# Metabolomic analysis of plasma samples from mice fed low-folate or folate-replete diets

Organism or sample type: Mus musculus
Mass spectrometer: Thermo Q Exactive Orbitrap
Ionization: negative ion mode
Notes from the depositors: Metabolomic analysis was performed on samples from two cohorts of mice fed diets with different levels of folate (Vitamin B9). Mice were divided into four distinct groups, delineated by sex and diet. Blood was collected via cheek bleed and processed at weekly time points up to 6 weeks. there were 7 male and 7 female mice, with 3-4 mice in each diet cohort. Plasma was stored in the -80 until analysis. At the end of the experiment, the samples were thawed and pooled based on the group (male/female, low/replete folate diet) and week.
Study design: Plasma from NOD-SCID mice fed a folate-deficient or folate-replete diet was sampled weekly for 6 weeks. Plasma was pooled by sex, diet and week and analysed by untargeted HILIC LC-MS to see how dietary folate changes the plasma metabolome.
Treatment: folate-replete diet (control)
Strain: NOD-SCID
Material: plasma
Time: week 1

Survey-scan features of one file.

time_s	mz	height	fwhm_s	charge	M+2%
659	321.064	7.0e4	6	-	-
659	221.061	6.6e4	12	-	-
659	351.038	6.1e4	11	-	-
659	333.028	5.2e4	11	-	-
659	352.862	4.0e4	30	-	-
659	525.994	4.0e4	31	-	-
660	254.937	2.1e5	14	-	-
660	72.993	6.5e4	12	-	-
660	467.092	6.4e4	9	-	-
660	378.888	6.4e4	24	-	-
660	230.992	6.2e4	14	-	-
660	335.043	5.1e4	11	-	-
660	198.906	4.8e4	38	-	-
662	356.862	1.9e5	38	-	-
662	274.026	1.7e5	8	-	-
662	386.970	1.4e5	8	1	-
662	308.993	1.4e5	9	-	-
662	438.854	4.7e4	20	-	-
663	272.948	1.4e5	17	-	-
663	434.852	9.6e4	33	-	-
663	315.958	6.9e4	13	-	-
663	221.947	6.4e4	13	-	-
663	230.913	5.5e4	14	-	-
663	189.004	5.1e4	11	-	-
664	205.833	4.3e5	145	-	-
664	133.019	1.5e5	13	-	-
664	133.056	9.0e4	6	-	-
664	252.973	8.2e4	9	-	-
664	476.822	6.1e4	20	-	-
664	133.006	5.8e4	12	-	-
664	132.998	4.5e4	11	-	-
665	216.917	9.4e4	47	-	-
666	316.955	2.8e5	15	-	-
666	197.013	1.3e5	21	-	-
666	394.932	7.2e4	13	-	-
666	289.034	6.4e4	12	-	-
666	456.847	5.1e4	35	-	-
666	428.017	4.3e4	41	-	-
667	235.992	8.9e4	39	-	-
669	313.970	1.0e5	19	-	-
